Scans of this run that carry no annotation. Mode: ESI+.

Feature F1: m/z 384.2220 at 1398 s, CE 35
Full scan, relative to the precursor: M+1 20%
Product m/z: 366.1866, 280.1224, 264.1842, 263.2147, 253.0262, 221.9484, 132.0613
Intensity: 11, 2, 4, 2, 2, 1, 100

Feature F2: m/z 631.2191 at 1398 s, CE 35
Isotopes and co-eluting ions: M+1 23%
Product m/z: 613.3329, 595.4184, 584.8568, 523.3815, 511.0585, 459.5179, 454.1381, 423.1915, 380.8929, 363.4330
Intensity: 97, 50, 74, 47, 100, 71, 46, 43, 77, 43

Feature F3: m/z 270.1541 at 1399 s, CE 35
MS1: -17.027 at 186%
Product m/z: 253.0363, 252.1970, 242.1735, 229.0666, 225.1528, 210.1518, 155.0950, 153.0051, 138.0360, 90.9742
Intensity: 100, 44, 12, 8, 5, 6, 5, 15, 5, 6

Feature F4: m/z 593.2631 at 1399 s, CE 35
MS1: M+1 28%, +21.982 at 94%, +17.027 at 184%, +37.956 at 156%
Product m/z: 577.4330, 575.2990, 503.4855, 461.2752, 448.9800, 431.1131, 389.2191, 371.9592, 320.9814, 311.2563
Intensity: 36, 100, 46, 37, 33, 68, 30, 42, 35, 39

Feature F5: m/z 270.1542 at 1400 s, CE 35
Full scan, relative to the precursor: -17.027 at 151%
Product m/z: 253.0153, 252.1993, 246.9471, 242.1810, 229.2422, 225.0078, 203.2006, 154.0221, 153.0083, 91.0279
Intensity: 100, 33, 7, 19, 7, 6, 4, 5, 18, 6

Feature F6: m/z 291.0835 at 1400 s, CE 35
Product m/z: 282.2788, 275.8810, 273.0260, 272.1140, 263.0687, 255.0042, 245.0310, 200.9932, 175.0475, 128.9939
Intensity: 15, 15, 100, 42, 17, 15, 38, 27, 10, 25

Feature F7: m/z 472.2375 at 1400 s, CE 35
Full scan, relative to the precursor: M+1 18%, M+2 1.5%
Product m/z: 467.3920, 426.9903, 369.2120, 354.7403, 307.1970, 295.0801, 265.1507, 264.0051, 259.0623, 221.0529
Intensity: 40, 16, 27, 17, 32, 30, 92, 100, 14, 15

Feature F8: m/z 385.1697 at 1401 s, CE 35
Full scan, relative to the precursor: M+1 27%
Product m/z: 367.1501, 365.2611, 325.7469, 280.8860, 252.8459, 250.1354, 222.7835, 136.0621, 133.0154, 131.9714
Intensity: 40, 13, 7, 21, 27, 16, 6, 6, 64, 100

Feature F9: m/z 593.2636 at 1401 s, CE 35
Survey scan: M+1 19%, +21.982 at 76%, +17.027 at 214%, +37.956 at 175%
Product m/z: 575.1740, 557.0791, 549.0860, 546.9056, 488.6532, 461.3066, 415.2925, 375.0789, 365.4091, 355.3138
Intensity: 51, 21, 25, 100, 25, 17, 26, 26, 25, 17

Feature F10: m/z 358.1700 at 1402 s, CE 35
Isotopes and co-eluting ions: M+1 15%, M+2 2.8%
Product m/z: 340.8096, 339.9341, 294.8391, 258.8432, 257.9797, 225.8823, 208.9969, 151.1002, 150.0135, 115.0199
Intensity: 37, 9, 100, 26, 7, 3, 10, 2, 3, 6

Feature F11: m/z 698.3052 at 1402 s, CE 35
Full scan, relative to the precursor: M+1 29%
Product m/z: 645.8209, 633.7768, 614.4690, 580.3114, 552.2645, 544.1906, 536.1405, 535.0644, 534.0676, 418.0450
Intensity: 51, 38, 52, 51, 100, 51, 53, 53, 61, 56

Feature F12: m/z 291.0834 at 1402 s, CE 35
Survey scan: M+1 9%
Product m/z: 273.1243, 272.0591, 267.7425, 262.8295, 245.0819, 243.8954, 231.1442, 201.0345, 159.0854, 109.1412
Intensity: 100, 23, 12, 15, 27, 13, 26, 31, 13, 14

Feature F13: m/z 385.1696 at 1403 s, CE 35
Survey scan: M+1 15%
Product m/z: 367.0170, 365.0639, 339.1158, 281.0218, 262.9946, 253.1663, 250.1352, 136.0832, 133.1087, 132.1070
Intensity: 29, 14, 7, 7, 7, 7, 12, 8, 48, 100

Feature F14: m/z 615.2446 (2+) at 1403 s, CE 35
Product m/z: 597.5273, 555.3663, 546.1747, 489.1465, 486.2433, 453.1649, 363.1314, 356.1868, 355.3120, 275.3257
Intensity: 18, 22, 27, 43, 26, 16, 100, 13, 14, 62

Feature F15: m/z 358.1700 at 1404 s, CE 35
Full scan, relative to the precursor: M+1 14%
Product m/z: 340.6696, 339.3970, 295.0098, 258.7805, 258.0438, 226.0124, 208.8261, 178.8219, 151.0606, 114.8821
Intensity: 65, 7, 100, 41, 10, 3, 12, 4, 5, 9

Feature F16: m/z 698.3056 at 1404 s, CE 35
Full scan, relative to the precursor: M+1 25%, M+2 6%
Product m/z: 680.2758, 567.0065, 565.7399, 551.2327, 518.8233, 481.2392, 400.1138, 377.4039, 308.2198
Intensity: 86, 15, 14, 19, 100, 15, 13, 23, 38

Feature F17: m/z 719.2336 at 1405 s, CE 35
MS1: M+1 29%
Product m/z: 673.2390, 654.5544, 625.3879, 585.6279, 566.1696, 520.9395, 420.9719, 394.9038, 376.3343, 374.6589
Intensity: 46, 89, 82, 59, 37, 100, 39, 37, 42, 51

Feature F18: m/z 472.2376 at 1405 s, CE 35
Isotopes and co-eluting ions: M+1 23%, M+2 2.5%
Product m/z: 437.1436, 427.1452, 369.2863, 368.2878, 307.1164, 296.0347, 294.8748, 265.1159, 264.0725, 133.0863
Intensity: 19, 32, 39, 65, 22, 48, 36, 55, 100, 18

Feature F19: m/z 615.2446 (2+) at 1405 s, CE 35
Product m/z: 1003.7670, 597.1879, 596.0466, 571.3725, 483.1142, 452.9704, 443.9575, 410.2283, 363.2824, 319.1364
Intensity: 10, 14, 11, 11, 9, 10, 26, 8, 100, 14

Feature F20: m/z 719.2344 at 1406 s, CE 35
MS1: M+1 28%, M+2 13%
Product m/z: 701.6440, 652.8449, 591.2565, 587.3472, 547.7657, 437.1813, 424.3951, 396.1326, 376.8406, 358.4204
Intensity: 74, 96, 100, 19, 73, 50, 34, 46, 39, 28

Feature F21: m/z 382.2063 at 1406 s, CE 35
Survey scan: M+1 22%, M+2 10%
Product m/z: 373.1482, 364.0154, 337.9315, 316.2885, 280.9019, 264.0779, 250.2238, 233.9994, 132.0747, 130.0726
Intensity: 4, 12, 3, 3, 4, 6, 4, 3, 100, 3

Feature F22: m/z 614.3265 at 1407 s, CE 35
Product m/z: 596.2835, 595.5489, 539.4476, 522.1102, 487.6744, 485.2812, 482.1040, 402.1530, 363.0078, 356.1691
Intensity: 100, 51, 21, 20, 27, 79, 20, 20, 21, 25

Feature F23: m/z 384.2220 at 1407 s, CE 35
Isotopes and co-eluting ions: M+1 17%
Product m/z: 366.9949, 365.2128, 349.1720, 281.1674, 265.0911, 252.9758, 250.0280, 222.9106, 133.0878, 132.0072
Intensity: 22, 11, 7, 8, 6, 6, 7, 5, 73, 100

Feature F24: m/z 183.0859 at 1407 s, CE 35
Product m/z: 165.9684, 164.9742, 155.0744, 146.9728, 141.9029, 129.0306, 123.0681, 110.9880, 98.9260, 69.0013
Intensity: 2, 100, 3, 58, 36, 10, 2, 4, 2, 4

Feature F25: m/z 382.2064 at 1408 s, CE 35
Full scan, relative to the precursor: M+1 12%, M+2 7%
Product m/z: 365.2464, 364.0932, 345.3851, 336.1173, 315.9992, 315.1301, 249.0064, 233.9290, 132.0077, 130.1407
Intensity: 2, 8, 2, 2, 2, 2, 2, 2, 100, 2

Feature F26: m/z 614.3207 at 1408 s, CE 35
Product m/z: 596.1768, 595.4136, 552.1445, 550.0919, 524.4017, 487.6522, 485.2668, 462.1859, 448.1441, 401.4727
Intensity: 61, 39, 41, 58, 56, 46, 100, 60, 42, 45

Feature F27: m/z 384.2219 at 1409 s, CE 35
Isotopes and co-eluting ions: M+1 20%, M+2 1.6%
Product m/z: 373.3517, 367.1817, 365.0817, 303.8580, 295.1883, 280.2715, 250.1844, 223.0040, 133.0735, 131.9945
Intensity: 5, 39, 10, 6, 6, 8, 9, 9, 63, 100

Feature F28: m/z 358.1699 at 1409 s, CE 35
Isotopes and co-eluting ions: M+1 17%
Product m/z: 341.7022, 340.7097, 296.0038, 294.8597, 259.9337, 259.0499, 209.9763, 197.1305, 179.0755, 151.1548
Intensity: 64, 77, 100, 46, 26, 23, 8, 9, 6, 22

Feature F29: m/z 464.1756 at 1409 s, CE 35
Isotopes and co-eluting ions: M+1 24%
Product m/z: 446.1643, 428.3235, 332.1605, 314.1664, 302.2273, 170.0634, 152.0520
Intensity: 8, 1, 100, 10, 2, 6, 2

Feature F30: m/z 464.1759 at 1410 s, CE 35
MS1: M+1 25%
Product m/z: 446.2948, 428.1551, 332.1791, 314.1910, 302.0761, 170.0731, 152.0995
Intensity: 9, 2, 100, 10, 2, 5, 2

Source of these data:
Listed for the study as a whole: Petroselinum crispum, blank sample
Mass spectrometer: LTQ-FT (Thermo Fisher Scientific)
Run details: treatment: cultivation shelf grown; organism: Petroselinum crispum; cultivar: Paramount; tissue: shoot
Title: LC-MS analysis of parsley
Accession: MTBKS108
